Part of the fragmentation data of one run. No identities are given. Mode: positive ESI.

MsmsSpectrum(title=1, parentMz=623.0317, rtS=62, mz_array=np.array([289.9424, 331.9528, 333.9498, 351.9584, 353.9563, 393.9700, 395.9659, 413.9754, 415.9724, 455.9857, 457.9819, 475.9926, 477.9886, 478.9849, 540.0054, 541.0094, 558.0165, 623.0322]), intensity_array=np.array([78, 142, 53, 90, 58, 238, 60, 164, 146, 238, 66, 250, 445, 56, 999, 118, 381, 932]))

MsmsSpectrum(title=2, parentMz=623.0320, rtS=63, mz_array=np.array([269.9358, 287.9468, 289.9440, 331.9536, 351.9597, 353.9547, 393.9706, 413.9763, 415.9716, 455.9861, 457.9826, 475.9938, 477.9890, 478.9872, 540.0057, 541.0068, 558.0170, 623.0322]), intensity_array=np.array([54, 54, 59, 127, 98, 55, 225, 155, 143, 188, 66, 219, 391, 49, 999, 123, 352, 978]))

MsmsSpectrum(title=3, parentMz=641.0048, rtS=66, mz_array=np.array([191.9739, 206.8890, 226.0238, 249.1229, 252.9392, 330.9910, 365.1183, 369.1862, 398.9376, 402.1552, 477.9911, 518.0091, 538.0331, 582.0109, 602.0236, 603.0367]), intensity_array=np.array([61, 72, 54, 75, 65, 59, 65, 79, 56, 59, 68, 96, 60, 109, 999, 105]))

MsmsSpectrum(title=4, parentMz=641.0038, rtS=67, mz_array=np.array([213.0829, 258.1305, 267.9450, 431.0892, 455.9803, 582.0076, 601.9374, 602.0266, 603.0137, 640.9988]), intensity_array=np.array([88, 91, 80, 74, 92, 211, 74, 999, 267, 319]))

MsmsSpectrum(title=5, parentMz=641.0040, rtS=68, mz_array=np.array([166.0113, 219.1279, 300.1464, 331.9576, 353.0927, 353.1849, 472.8072, 496.1892, 521.0181, 559.9932, 562.0146, 582.0208, 601.9509, 602.0197, 603.0221, 604.0171, 622.0225, 637.9847]), intensity_array=np.array([61, 55, 55, 53, 59, 51, 56, 65, 78, 58, 71, 150, 66, 999, 239, 67, 107, 72]))

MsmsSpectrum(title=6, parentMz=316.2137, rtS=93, mz_array=np.array([95.0908, 99.0493, 102.0947, 115.0425, 116.1120, 144.0683, 153.1300, 159.0664, 173.1286, 176.0959, 177.0861, 199.1796, 216.1252, 217.1275, 243.0939, 257.1248, 275.1507, 300.0925]), intensity_array=np.array([89, 144, 254, 223, 71, 218, 65, 304, 200, 114, 61, 89, 999, 150, 62, 71, 62, 73]))

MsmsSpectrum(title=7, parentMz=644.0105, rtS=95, mz_array=np.array([191.0632, 336.9239, 341.0284, 344.8871, 348.0502, 355.0167, 372.9580, 434.8077, 534.7328, 540.0160, 562.0023, 582.0079, 584.0197, 602.0182, 603.0223, 604.0075, 637.9916, 644.0103]), intensity_array=np.array([41, 38, 38, 42, 44, 42, 56, 39, 39, 95, 88, 128, 43, 627, 152, 48, 51, 999]))

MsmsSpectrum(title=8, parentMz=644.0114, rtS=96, mz_array=np.array([197.1323, 219.1544, 241.0499, 335.0708, 373.1594, 376.8609, 422.2291, 455.9846, 540.0158, 562.0129, 582.0190, 601.9683, 602.0251, 603.0237, 631.5231, 637.9861, 640.0059, 644.0078]), intensity_array=np.array([58, 59, 59, 58, 54, 71, 54, 96, 70, 88, 245, 70, 999, 90, 75, 92, 85, 813]))

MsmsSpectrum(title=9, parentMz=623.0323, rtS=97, mz_array=np.array([287.9453, 289.9430, 290.9280, 291.9381, 331.9524, 351.9607, 393.9693, 413.9762, 415.9712, 455.9864, 457.9829, 475.9922, 477.9891, 478.9864, 540.0057, 541.0076, 558.0158, 623.0316]), intensity_array=np.array([50, 70, 44, 46, 135, 95, 235, 155, 158, 213, 66, 253, 399, 45, 999, 113, 359, 903]))

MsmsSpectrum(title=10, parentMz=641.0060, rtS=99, mz_array=np.array([161.1026, 188.1457, 207.0493, 238.1391, 331.1113, 354.9466, 374.8652, 481.0159, 540.0037, 548.1918, 567.9760, 582.0197, 602.0220, 603.0209, 622.0359, 637.9637]), intensity_array=np.array([55, 45, 49, 47, 46, 55, 47, 87, 55, 47, 58, 60, 999, 64, 47, 50]))

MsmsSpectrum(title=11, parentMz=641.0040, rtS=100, mz_array=np.array([182.9743, 201.1165, 221.0929, 239.0357, 321.0636, 346.2520, 386.9197, 443.2957, 452.2054, 484.9474, 562.0018, 582.0269, 583.0436, 586.0142, 602.0285, 603.0250, 622.0289, 640.9980]), intensity_array=np.array([51, 47, 57, 50, 49, 49, 54, 54, 48, 43, 48, 107, 44, 41, 999, 142, 78, 148]))

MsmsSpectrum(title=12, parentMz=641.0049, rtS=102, mz_array=np.array([215.1360, 314.0597, 332.9869, 383.0648, 388.1036, 412.0407, 433.0682, 508.2101, 520.0018, 540.0052, 566.3941, 582.0261, 601.9562, 602.0176, 603.0335, 622.0331]), intensity_array=np.array([53, 50, 51, 49, 57, 46, 56, 56, 50, 45, 60, 155, 53, 999, 132, 113]))

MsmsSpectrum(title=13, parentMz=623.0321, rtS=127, mz_array=np.array([287.9462, 289.9428, 331.9535, 351.9601, 353.9546, 373.9636, 393.9694, 413.9769, 415.9711, 455.9864, 457.9827, 475.9945, 477.9888, 478.9888, 540.0058, 541.0074, 558.0165, 623.0325]), intensity_array=np.array([51, 77, 112, 86, 49, 46, 234, 156, 146, 192, 69, 238, 399, 49, 999, 114, 354, 912]))

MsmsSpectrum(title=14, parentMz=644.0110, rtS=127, mz_array=np.array([144.0659, 192.0583, 202.9837, 203.0228, 204.9802, 226.9930, 263.1353, 277.0693, 373.9627, 393.9609, 395.9597, 538.0026, 582.0092, 583.0145, 602.0194, 603.0169, 641.0064, 644.0071]), intensity_array=np.array([59, 68, 66, 55, 145, 70, 69, 72, 75, 65, 57, 77, 114, 71, 999, 207, 70, 731]))

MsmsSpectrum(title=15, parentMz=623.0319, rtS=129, mz_array=np.array([287.9471, 289.9434, 331.9531, 351.9599, 353.9550, 373.9625, 393.9690, 413.9767, 415.9713, 455.9868, 457.9836, 475.9930, 477.9888, 478.9843, 540.0059, 541.0088, 558.0169, 623.0322]), intensity_array=np.array([43, 64, 97, 73, 48, 41, 232, 138, 149, 187, 59, 227, 390, 43, 999, 132, 342, 957]))

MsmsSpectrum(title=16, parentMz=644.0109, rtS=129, mz_array=np.array([116.0738, 122.0038, 308.9357, 336.9408, 394.0856, 394.9626, 450.0494, 455.9891, 541.0302, 541.9949, 582.0178, 602.0225, 603.0220, 623.0344, 625.9882, 637.9695, 638.9826, 644.0060]), intensity_array=np.array([63, 46, 48, 46, 53, 64, 59, 65, 50, 47, 98, 666, 101, 65, 54, 90, 58, 999]))

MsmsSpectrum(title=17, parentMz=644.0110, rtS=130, mz_array=np.array([185.9534, 188.1165, 230.0739, 246.0898, 260.0624, 347.1041, 430.9369, 450.0095, 518.0079, 520.0163, 539.9942, 562.0082, 574.0626, 582.0254, 602.0250, 637.9772, 639.9827, 644.0077]), intensity_array=np.array([71, 67, 64, 60, 73, 70, 67, 66, 74, 61, 67, 61, 67, 72, 474, 99, 60, 999]))

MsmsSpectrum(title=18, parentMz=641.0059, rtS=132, mz_array=np.array([213.1350, 231.1158, 239.1249, 267.1252, 315.1250, 317.9903, 331.1615, 339.1371, 393.9609, 529.1134, 540.0012, 581.2327, 582.0229, 602.0239, 603.0284, 617.9709, 637.9772, 641.0040]), intensity_array=np.array([65, 37, 33, 39, 52, 46, 43, 35, 34, 36, 34, 34, 68, 999, 167, 54, 33, 169]))

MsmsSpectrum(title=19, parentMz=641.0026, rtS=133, mz_array=np.array([113.0905, 147.0848, 159.1111, 331.2073, 333.0363, 350.9516, 392.9859, 453.9232, 455.9907, 518.0024, 523.3215, 540.0042, 562.0143, 582.0192, 602.0201, 603.0305, 630.9880, 640.9946]), intensity_array=np.array([69, 52, 46, 60, 44, 44, 45, 47, 100, 99, 56, 68, 60, 87, 999, 187, 62, 111]))

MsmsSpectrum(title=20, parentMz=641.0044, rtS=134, mz_array=np.array([152.1074, 198.8613, 207.1169, 276.9915, 281.0794, 327.1547, 327.7976, 348.1169, 372.1031, 455.9726, 502.9923, 538.0211, 541.0085, 582.0308, 602.0225, 603.0151, 637.9573, 641.0095]), intensity_array=np.array([43, 36, 40, 36, 51, 38, 37, 43, 42, 42, 38, 46, 38, 78, 999, 87, 57, 163]))

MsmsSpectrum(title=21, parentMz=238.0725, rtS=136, mz_array=np.array([101.0268, 105.0740, 107.0435, 121.0275, 126.0659, 149.0573, 149.1418, 151.0409, 174.0538, 175.0340, 175.1476, 191.0355, 192.0673, 193.0668, 201.9446, 206.0773, 208.0014, 211.1392]), intensity_array=np.array([62, 95, 68, 59, 66, 54, 53, 162, 76, 101, 61, 56, 999, 232, 54, 60, 60, 55]))

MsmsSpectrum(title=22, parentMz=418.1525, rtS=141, mz_array=np.array([131.0845, 133.0491, 143.0846, 144.1010, 157.1004, 159.0845, 171.1194, 173.1327, 175.0733, 203.0708, 217.1191, 218.1237, 221.0794, 222.0889, 235.1312, 245.1136, 276.1428, 277.0899]), intensity_array=np.array([100, 129, 149, 126, 146, 192, 232, 129, 187, 477, 303, 110, 999, 115, 120, 428, 182, 137]))

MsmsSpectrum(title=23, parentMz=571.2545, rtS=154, mz_array=np.array([153.0931, 164.0421, 190.0536, 226.0317, 243.1006, 261.1220, 276.1397, 291.1672, 293.1709, 295.1282, 301.0717, 302.0726, 303.0686, 307.1621, 311.1321, 317.1265, 326.1279, 571.2532]), intensity_array=np.array([45, 54, 40, 39, 42, 43, 51, 45, 396, 40, 999, 146, 55, 50, 44, 40, 56, 39]))

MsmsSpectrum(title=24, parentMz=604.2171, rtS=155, mz_array=np.array([99.0579, 130.0496, 145.0623, 146.0663, 153.0678, 181.0586, 199.0717, 200.0734, 203.0695, 221.0809, 222.0799, 235.0426, 245.1179, 256.0925, 274.1063, 277.0919, 295.1027, 313.1088]), intensity_array=np.array([132, 68, 999, 93, 105, 128, 629, 114, 55, 229, 55, 68, 90, 136, 259, 100, 71, 124]))

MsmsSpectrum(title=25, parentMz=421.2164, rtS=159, mz_array=np.array([98.0985, 103.0403, 105.0735, 120.0830, 132.0178, 133.0522, 144.1040, 149.0728, 198.0779, 202.0904, 244.1221, 258.1292, 262.1292, 263.1344, 268.0801, 276.1444, 309.1403, 421.2177]), intensity_array=np.array([131, 100, 91, 142, 95, 826, 929, 126, 113, 95, 89, 102, 999, 133, 96, 719, 100, 218]))

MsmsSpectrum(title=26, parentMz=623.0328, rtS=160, mz_array=np.array([287.9465, 289.9425, 331.9525, 351.9588, 353.9531, 373.9624, 393.9696, 413.9752, 415.9713, 455.9855, 457.9807, 475.9925, 477.9872, 478.9859, 540.0047, 541.0093, 558.0156, 623.0312]), intensity_array=np.array([47, 81, 126, 100, 52, 47, 233, 152, 142, 222, 69, 226, 394, 45, 999, 133, 341, 916]))

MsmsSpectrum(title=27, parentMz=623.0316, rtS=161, mz_array=np.array([269.9390, 289.9430, 291.9384, 331.9532, 351.9591, 353.9565, 393.9696, 413.9773, 415.9715, 455.9865, 457.9822, 475.9928, 477.9887, 478.9858, 540.0057, 541.0077, 558.0163, 623.0317]), intensity_array=np.array([42, 73, 43, 111, 85, 52, 229, 140, 140, 201, 65, 217, 382, 43, 999, 113, 332, 896]))

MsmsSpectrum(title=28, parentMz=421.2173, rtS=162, mz_array=np.array([98.0996, 119.0346, 120.0847, 128.0741, 133.0509, 144.1022, 181.1011, 197.1313, 202.0768, 216.1217, 230.1317, 244.1186, 258.1338, 262.1292, 263.1353, 264.1330, 276.1453, 401.1584]), intensity_array=np.array([197, 49, 48, 51, 552, 707, 42, 40, 53, 96, 45, 176, 87, 999, 182, 78, 637, 58]))

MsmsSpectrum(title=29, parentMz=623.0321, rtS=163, mz_array=np.array([287.9468, 289.9428, 291.9361, 331.9539, 351.9602, 353.9550, 393.9696, 395.9665, 413.9752, 415.9719, 455.9852, 457.9817, 475.9936, 477.9884, 540.0059, 541.0077, 558.0168, 623.0320]), intensity_array=np.array([48, 65, 49, 104, 84, 51, 227, 44, 142, 136, 196, 70, 237, 383, 999, 124, 345, 958]))

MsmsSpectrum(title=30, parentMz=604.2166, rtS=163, mz_array=np.array([99.0608, 130.0521, 145.0609, 146.0645, 181.0654, 199.0730, 203.0651, 211.0707, 213.1326, 217.1231, 221.0798, 222.0823, 245.1166, 256.0896, 263.1275, 274.1035, 295.0944, 604.2232]), intensity_array=np.array([118, 128, 999, 218, 117, 668, 91, 93, 95, 155, 290, 104, 195, 175, 155, 432, 117, 95]))

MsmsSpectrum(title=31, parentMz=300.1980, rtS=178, mz_array=np.array([102.0948, 116.1102, 123.1194, 140.0712, 143.1205, 145.0514, 159.0646, 189.1257, 193.1380, 202.1071, 203.1089, 216.1238, 217.1235, 221.0824, 228.1234, 239.0947, 245.1510, 284.1911]), intensity_array=np.array([601, 62, 210, 157, 454, 139, 290, 85, 92, 999, 144, 881, 110, 104, 86, 62, 69, 68]))

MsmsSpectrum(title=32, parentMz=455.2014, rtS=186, mz_array=np.array([105.0746, 119.0365, 120.0842, 130.0679, 132.0830, 133.0871, 178.0879, 179.0904, 183.1152, 200.1404, 201.1226, 228.1359, 250.1084, 278.1030, 291.1749, 296.1118, 297.1148, 298.1167]), intensity_array=np.array([28, 46, 92, 23, 565, 49, 999, 90, 42, 202, 26, 42, 31, 138, 31, 732, 127, 22]))

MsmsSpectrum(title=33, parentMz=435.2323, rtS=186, mz_array=np.array([98.1009, 115.0429, 120.0835, 132.0674, 133.0510, 134.0527, 144.1035, 178.0492, 227.1380, 230.1376, 240.1196, 245.1518, 257.1829, 258.1336, 259.1442, 276.1438, 277.1470, 278.1496]), intensity_array=np.array([98, 40, 29, 144, 987, 72, 160, 27, 34, 44, 31, 67, 35, 286, 52, 999, 112, 51]))

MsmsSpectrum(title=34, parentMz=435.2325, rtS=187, mz_array=np.array([98.1004, 115.0394, 132.0655, 133.0517, 134.0557, 144.1039, 161.0430, 188.0753, 201.1244, 230.1373, 240.1232, 245.1507, 257.1863, 258.1329, 259.1328, 276.1452, 277.1471, 435.2359]), intensity_array=np.array([101, 30, 28, 999, 28, 204, 42, 22, 27, 41, 24, 51, 30, 191, 38, 851, 84, 32]))

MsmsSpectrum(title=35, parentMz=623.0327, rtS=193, mz_array=np.array([287.9467, 289.9439, 331.9532, 333.9506, 351.9612, 353.9557, 393.9703, 395.9625, 413.9757, 415.9713, 455.9871, 457.9828, 475.9937, 477.9891, 540.0060, 541.0103, 558.0157, 623.0320]), intensity_array=np.array([43, 67, 122, 43, 75, 42, 220, 51, 132, 151, 185, 68, 203, 364, 940, 114, 332, 999]))

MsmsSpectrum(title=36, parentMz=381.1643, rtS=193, mz_array=np.array([120.0841, 130.0646, 136.0803, 137.0198, 176.1098, 178.0526, 186.0723, 204.0652, 222.0768, 223.0794, 232.0594, 241.1262, 261.1496, 268.0772, 271.1729, 301.1806, 379.1731, 381.1669]), intensity_array=np.array([49, 33, 31, 56, 49, 70, 34, 197, 999, 81, 41, 36, 32, 76, 31, 33, 49, 113]))

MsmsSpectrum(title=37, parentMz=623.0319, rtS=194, mz_array=np.array([289.9432, 291.9393, 331.9538, 351.9591, 353.9554, 393.9693, 395.9639, 413.9755, 415.9708, 455.9864, 457.9838, 475.9925, 477.9878, 478.9849, 540.0053, 541.0070, 558.0164, 623.0310]), intensity_array=np.array([63, 44, 111, 83, 42, 204, 46, 127, 125, 168, 59, 196, 377, 48, 962, 113, 327, 999]))

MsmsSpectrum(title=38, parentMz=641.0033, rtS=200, mz_array=np.array([128.0825, 186.0596, 213.1264, 214.1418, 243.0826, 263.1314, 267.1657, 333.1700, 344.1656, 375.1728, 385.2131, 400.1634, 405.1743, 413.2661, 470.1476, 582.0248, 602.0208, 641.0008]), intensity_array=np.array([85, 80, 239, 82, 107, 84, 82, 84, 97, 81, 150, 85, 117, 85, 82, 87, 999, 154]))

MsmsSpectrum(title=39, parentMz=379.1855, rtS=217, mz_array=np.array([121.1038, 149.0584, 149.1320, 157.0970, 166.0524, 178.0505, 183.1156, 209.1392, 220.0985, 221.0964, 234.1126, 235.1145, 253.1594, 259.1297, 267.1359, 269.1560, 299.1591, 377.1604]), intensity_array=np.array([76, 73, 99, 57, 134, 118, 52, 48, 999, 100, 294, 76, 54, 52, 52, 51, 65, 77]))

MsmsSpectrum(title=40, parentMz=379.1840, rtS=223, mz_array=np.array([133.1047, 149.0575, 164.0372, 166.0490, 168.9847, 173.0980, 178.0498, 192.0661, 211.1467, 223.1183, 233.0992, 234.1118, 235.1120, 239.0985, 245.1190, 253.1610, 257.1547, 377.2264]), intensity_array=np.array([86, 65, 75, 89, 55, 109, 758, 331, 54, 55, 70, 999, 222, 67, 50, 57, 50, 70]))

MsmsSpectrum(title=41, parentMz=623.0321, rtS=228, mz_array=np.array([269.9384, 289.9422, 290.9271, 331.9528, 351.9599, 353.9553, 393.9691, 395.9678, 413.9766, 415.9716, 455.9864, 457.9827, 475.9919, 477.9889, 540.0053, 541.0081, 558.0173, 623.0323]), intensity_array=np.array([47, 75, 49, 134, 81, 56, 228, 53, 177, 139, 205, 69, 246, 422, 999, 124, 344, 873]))

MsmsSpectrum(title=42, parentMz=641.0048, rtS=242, mz_array=np.array([120.0836, 187.1406, 233.1146, 343.1422, 353.0948, 361.1967, 367.2736, 393.9798, 449.1608, 512.1108, 521.0327, 539.9901, 541.0203, 546.2202, 558.0117, 602.0212, 622.0367, 640.9970]), intensity_array=np.array([76, 98, 80, 88, 75, 106, 73, 79, 89, 76, 84, 78, 82, 106, 92, 999, 182, 264]))

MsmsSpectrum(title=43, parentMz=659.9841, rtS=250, mz_array=np.array([173.1356, 189.1287, 267.0863, 303.1140, 304.1194, 311.1131, 375.2141, 377.1902, 377.2288, 378.2394, 379.1571, 379.1939, 379.2459, 380.2472, 381.2262, 389.1817, 571.3088, 602.0233]), intensity_array=np.array([55, 65, 57, 78, 70, 56, 126, 121, 155, 75, 102, 139, 999, 392, 175, 61, 65, 59]))

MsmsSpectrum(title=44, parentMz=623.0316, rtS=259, mz_array=np.array([269.9359, 287.9484, 289.9416, 290.9263, 331.9532, 351.9598, 393.9700, 413.9771, 415.9722, 455.9875, 457.9830, 475.9933, 477.9882, 478.9890, 540.0056, 541.0078, 558.0162, 623.0317]), intensity_array=np.array([41, 46, 68, 45, 112, 88, 218, 138, 133, 197, 63, 240, 406, 45, 999, 114, 352, 931]))

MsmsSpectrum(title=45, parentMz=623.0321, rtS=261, mz_array=np.array([289.9432, 331.9529, 333.9482, 351.9583, 373.9631, 393.9705, 395.9639, 413.9760, 415.9711, 455.9870, 457.9810, 475.9926, 477.9886, 478.9855, 540.0057, 541.0093, 558.0162, 623.0319]), intensity_array=np.array([73, 103, 43, 82, 44, 197, 42, 152, 149, 197, 73, 229, 377, 45, 999, 109, 327, 957]))

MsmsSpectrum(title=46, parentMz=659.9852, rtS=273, mz_array=np.array([120.0937, 159.0813, 166.0659, 209.0755, 267.1776, 285.1576, 313.1794, 314.1672, 327.1329, 331.1877, 332.1946, 333.2056, 345.1914, 353.1698, 469.3322, 583.0028, 602.0284, 622.0223]), intensity_array=np.array([71, 106, 73, 73, 102, 88, 914, 168, 70, 999, 340, 125, 74, 117, 82, 69, 90, 175]))

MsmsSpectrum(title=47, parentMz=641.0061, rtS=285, mz_array=np.array([113.0596, 171.1087, 185.1319, 207.1366, 219.1446, 251.1301, 264.1913, 291.1614, 320.2527, 391.2152, 409.1791, 413.8236, 439.1574, 487.2879, 540.2276, 565.1533, 582.0402, 602.0248]), intensity_array=np.array([167, 188, 191, 188, 196, 194, 175, 183, 170, 207, 188, 167, 222, 162, 165, 165, 162, 999]))

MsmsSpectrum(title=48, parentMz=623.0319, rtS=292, mz_array=np.array([269.9366, 289.9430, 291.9380, 331.9534, 351.9603, 353.9545, 393.9702, 413.9765, 415.9742, 455.9865, 457.9832, 475.9938, 477.9891, 540.0065, 541.0096, 558.0172, 559.0206, 623.0325]), intensity_array=np.array([45, 61, 46, 135, 89, 43, 226, 142, 131, 179, 61, 228, 412, 999, 121, 371, 50, 948]))

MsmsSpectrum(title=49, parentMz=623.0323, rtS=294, mz_array=np.array([289.9430, 290.9293, 331.9539, 351.9604, 373.9647, 393.9703, 395.9643, 413.9752, 415.9713, 455.9864, 457.9851, 475.9927, 477.9889, 540.0059, 541.0090, 558.0164, 559.0203, 623.0311]), intensity_array=np.array([72, 44, 110, 98, 43, 213, 51, 137, 153, 210, 54, 226, 410, 999, 114, 337, 44, 984]))

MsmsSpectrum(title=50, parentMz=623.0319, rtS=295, mz_array=np.array([125.9938, 269.9364, 289.9418, 291.9377, 331.9533, 351.9604, 353.9551, 393.9704, 413.9747, 415.9713, 455.9868, 457.9825, 475.9936, 477.9890, 540.0062, 541.0093, 558.0167, 623.0327]), intensity_array=np.array([43, 44, 60, 47, 128, 86, 46, 222, 153, 138, 205, 56, 235, 406, 999, 130, 355, 976]))

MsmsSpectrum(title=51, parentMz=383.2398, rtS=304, mz_array=np.array([107.0900, 151.0374, 177.0244, 202.1096, 223.1273, 233.0932, 247.0986, 252.0925, 263.1244, 263.1477, 277.1495, 295.1508, 296.1554, 317.1890, 321.1353, 333.0513, 335.2202, 383.2400]), intensity_array=np.array([72, 108, 72, 145, 424, 68, 70, 84, 70, 67, 77, 999, 137, 108, 79, 72, 168, 98]))

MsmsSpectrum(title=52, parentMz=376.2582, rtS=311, mz_array=np.array([125.0731, 126.0569, 191.1199, 208.1455, 209.1289, 210.1298, 218.1288, 219.1140, 274.1918, 275.1751, 276.1784, 292.2019, 293.1870, 294.1893, 302.1856, 303.1893, 358.2478, 376.2579]), intensity_array=np.array([16, 19, 14, 55, 224, 24, 90, 27, 16, 127, 20, 308, 193, 29, 346, 61, 28, 999]))

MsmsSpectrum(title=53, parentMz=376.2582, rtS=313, mz_array=np.array([125.0725, 126.0578, 191.1175, 208.1449, 209.1291, 210.1308, 218.1291, 219.1149, 274.1898, 275.1751, 276.1789, 292.2015, 293.1863, 294.1918, 302.1852, 303.1886, 358.2494, 376.2582]), intensity_array=np.array([20, 16, 13, 63, 285, 46, 104, 53, 26, 180, 15, 390, 213, 42, 411, 64, 39, 999]))

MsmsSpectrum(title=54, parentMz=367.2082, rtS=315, mz_array=np.array([109.1067, 131.0873, 140.1046, 170.1196, 175.1136, 189.0536, 189.0881, 191.1032, 195.0997, 205.1187, 207.0999, 208.1022, 217.0743, 221.1116, 224.1248, 242.1376, 275.1308, 333.2057]), intensity_array=np.array([24, 24, 31, 32, 36, 24, 28, 30, 56, 82, 999, 54, 30, 100, 50, 80, 26, 107]))

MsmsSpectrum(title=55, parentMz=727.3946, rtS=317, mz_array=np.array([211.0640, 215.0596, 217.0750, 229.0743, 231.0889, 233.0704, 241.0757, 245.0704, 247.0854, 255.0907, 257.0679, 257.1071, 259.0845, 271.0840, 273.1009, 275.0809, 283.0836, 383.1770]), intensity_array=np.array([145, 111, 230, 617, 217, 212, 128, 130, 999, 203, 115, 125, 335, 142, 416, 125, 147, 97]))

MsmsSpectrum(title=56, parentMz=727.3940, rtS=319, mz_array=np.array([211.0646, 217.0775, 227.0586, 229.0753, 231.0887, 233.0741, 239.0939, 241.0747, 245.0698, 247.0852, 253.0710, 255.0860, 257.0719, 257.1086, 259.0820, 271.0842, 273.1047, 283.0876]), intensity_array=np.array([113, 207, 97, 410, 136, 88, 85, 230, 137, 999, 84, 103, 134, 109, 232, 155, 268, 157]))

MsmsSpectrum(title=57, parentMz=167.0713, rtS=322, mz_array=np.array([95.0531, 103.0547, 105.0702, 111.0473, 121.0309, 122.0352, 123.0459, 123.0849, 124.0491, 124.0885, 133.0666, 139.0439, 149.0600, 150.0656, 151.0782]), intensity_array=np.array([482, 22, 31, 140, 999, 141, 807, 22, 58, 29, 24, 24, 129, 32, 194]))

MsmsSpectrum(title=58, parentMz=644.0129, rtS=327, mz_array=np.array([331.1868, 332.1913, 333.1936, 335.2191, 411.2035]), intensity_array=np.array([999, 161, 59, 202, 31]))

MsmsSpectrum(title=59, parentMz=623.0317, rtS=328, mz_array=np.array([289.9428, 291.9387, 331.9522, 351.9601, 353.9556, 391.9753, 393.9704, 395.9648, 413.9751, 415.9720, 455.9870, 457.9836, 475.9928, 477.9886, 540.0059, 541.0092, 558.0168, 623.0323]), intensity_array=np.array([70, 49, 130, 86, 45, 46, 237, 46, 141, 135, 204, 68, 242, 402, 999, 128, 327, 906]))

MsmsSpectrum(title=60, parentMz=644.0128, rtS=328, mz_array=np.array([148.0822, 227.1416, 235.1784, 292.9258, 295.0915, 299.0663, 331.1885, 332.1990, 333.2010, 335.2256, 373.1379, 421.0292, 476.1154, 539.0345, 602.0253, 622.0494, 640.9870, 644.0132]), intensity_array=np.array([57, 57, 67, 60, 61, 57, 999, 177, 74, 271, 62, 54, 59, 61, 85, 88, 68, 230]))

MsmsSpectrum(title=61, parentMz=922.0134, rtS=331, mz_array=np.array([111.0808, 120.0863, 184.0727, 199.1458, 297.1207, 300.2850, 318.2976, 319.2999, 331.1441, 361.2230, 415.2433, 425.1078, 523.2936, 677.9678, 789.9841, 790.0251, 890.5091, 922.0118]), intensity_array=np.array([11, 15, 80, 13, 12, 12, 110, 14, 12, 11, 11, 11, 12, 15, 18, 11, 15, 999]))

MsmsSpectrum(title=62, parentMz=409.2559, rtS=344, mz_array=np.array([156.0409, 169.0479, 183.0629, 209.1170, 211.0972, 211.1498, 225.1112, 226.1208, 239.1200, 251.0990, 265.1332, 280.1628, 281.1683, 308.1917, 321.1655, 374.2455, 397.2232, 398.2200]), intensity_array=np.array([179, 999, 328, 105, 127, 115, 450, 184, 103, 93, 91, 603, 84, 186, 83, 126, 316, 87]))

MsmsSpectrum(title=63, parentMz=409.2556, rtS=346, mz_array=np.array([169.0467, 180.1038, 184.0756, 187.1100, 199.0073, 247.0867, 251.0909, 269.1087, 280.1288, 293.1693, 321.1677, 322.1705, 323.1705, 339.2260, 363.2044, 368.2843, 397.2184, 409.2587]), intensity_array=np.array([110, 40, 52, 39, 36, 95, 51, 45, 37, 80, 999, 315, 47, 37, 36, 50, 72, 72]))

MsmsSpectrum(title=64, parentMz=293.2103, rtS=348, mz_array=np.array([95.0490, 96.0453, 97.0656, 102.0991, 103.1006, 105.0686, 107.0518, 111.0845, 121.0714, 147.0859, 151.1145, 161.0927, 173.0984, 177.1245, 183.1316, 187.1507, 216.1244, 293.2098]), intensity_array=np.array([108, 73, 69, 69, 79, 95, 85, 62, 143, 64, 83, 84, 83, 108, 75, 66, 128, 999]))

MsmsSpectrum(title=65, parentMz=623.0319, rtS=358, mz_array=np.array([289.9420, 291.9371, 331.9532, 351.9603, 353.9553, 373.9637, 393.9702, 413.9766, 415.9717, 455.9873, 457.9831, 475.9930, 477.9892, 478.9840, 540.0057, 541.0093, 558.0164, 623.0325]), intensity_array=np.array([60, 50, 121, 85, 51, 42, 222, 146, 131, 213, 60, 214, 358, 47, 999, 116, 332, 883]))

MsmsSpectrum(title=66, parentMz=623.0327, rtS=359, mz_array=np.array([287.9467, 289.9413, 331.9517, 351.9569, 373.9625, 393.9690, 395.9645, 413.9765, 415.9711, 455.9859, 457.9830, 475.9944, 477.9888, 478.9861, 540.0059, 541.0068, 558.0165, 623.0314]), intensity_array=np.array([48, 62, 132, 93, 55, 226, 47, 138, 139, 209, 64, 218, 384, 53, 999, 120, 324, 942]))

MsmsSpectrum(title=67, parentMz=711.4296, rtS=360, mz_array=np.array([179.1013, 180.1109, 184.0732, 195.0780, 195.1010, 196.1057, 221.1149, 237.1424, 343.0950, 347.2100, 367.2050, 368.2155, 369.1643, 381.2190, 385.2439, 459.2403, 460.2539, 695.4496]), intensity_array=np.array([68, 98, 197, 102, 999, 68, 267, 57, 58, 82, 131, 60, 63, 94, 49, 69, 50, 55]))

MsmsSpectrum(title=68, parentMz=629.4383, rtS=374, mz_array=np.array([207.0989, 208.1037, 247.1300, 315.1589, 317.2083, 318.2097, 319.2154, 320.2598, 335.2228, 336.2246, 369.1941]), intensity_array=np.array([130, 26, 126, 50, 999, 249, 27, 27, 65, 32, 55]))

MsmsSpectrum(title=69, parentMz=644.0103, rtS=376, mz_array=np.array([134.1095, 195.1052, 199.1567, 207.1003, 218.1210, 317.2097, 318.2122, 319.2170, 331.0656, 349.1498, 349.2325, 350.2343, 351.1861, 352.1856, 367.1545, 369.1982, 370.1626, 644.0081]), intensity_array=np.array([55, 58, 56, 76, 59, 300, 60, 75, 56, 121, 999, 178, 194, 69, 148, 259, 61, 135]))

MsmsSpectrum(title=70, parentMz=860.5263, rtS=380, mz_array=np.array([184.0748, 185.0767, 256.1242, 296.1929, 355.1998, 356.1979, 381.2469, 440.2495, 441.2574, 442.2615, 568.3064, 612.4048, 613.4230, 666.4135, 667.3828, 668.3727, 669.4144, 823.4833]), intensity_array=np.array([999, 63, 62, 93, 162, 34, 110, 209, 41, 44, 39, 148, 68, 43, 103, 59, 35, 53]))

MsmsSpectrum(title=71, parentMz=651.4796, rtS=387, mz_array=np.array([166.0975, 177.1252, 178.1292, 195.0996, 195.1363, 207.0989, 221.1158, 235.1302, 319.2234, 320.2274, 337.2339, 338.2381, 339.2419]), intensity_array=np.array([68, 550, 70, 52, 114, 71, 30, 25, 78, 28, 999, 213, 23]))

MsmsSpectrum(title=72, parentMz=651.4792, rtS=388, mz_array=np.array([166.0967, 176.1192, 177.1255, 178.1291, 195.0999, 195.1374, 196.1422, 207.0995, 221.1146, 235.1316, 247.0862, 319.2242, 320.2336, 335.2144, 337.2336, 338.2376, 339.2369, 353.2006]), intensity_array=np.array([111, 36, 704, 89, 66, 148, 23, 176, 30, 45, 22, 148, 36, 24, 999, 233, 22, 23]))

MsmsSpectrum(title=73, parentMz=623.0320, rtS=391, mz_array=np.array([287.9471, 289.9423, 290.9277, 331.9520, 351.9614, 353.9570, 393.9705, 395.9666, 413.9762, 415.9731, 455.9860, 457.9849, 475.9926, 477.9890, 540.0069, 541.0099, 558.0183, 623.0330]), intensity_array=np.array([42, 66, 44, 103, 81, 43, 180, 52, 136, 141, 161, 50, 204, 405, 999, 113, 315, 978]))

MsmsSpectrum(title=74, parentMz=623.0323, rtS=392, mz_array=np.array([289.9413, 290.9279, 331.9543, 351.9590, 353.9539, 373.9654, 393.9701, 413.9742, 415.9721, 455.9872, 457.9828, 475.9918, 477.9885, 478.9865, 540.0048, 541.0076, 558.0162, 623.0319]), intensity_array=np.array([73, 56, 116, 92, 49, 47, 260, 153, 154, 181, 67, 221, 449, 54, 999, 133, 358, 938]))

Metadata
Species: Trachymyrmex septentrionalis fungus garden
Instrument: maXis
Run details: material: fungus garden; extract: dichloromethane:methanol 2:1; treatment: Trichoderma sp. JKS1884; time: day 2
Data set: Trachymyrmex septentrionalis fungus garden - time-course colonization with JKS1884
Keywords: Fungal garden, Ants, Trachymyrmex septentrionalis, Fungus-growing ants, Trichoderma sp.
Repository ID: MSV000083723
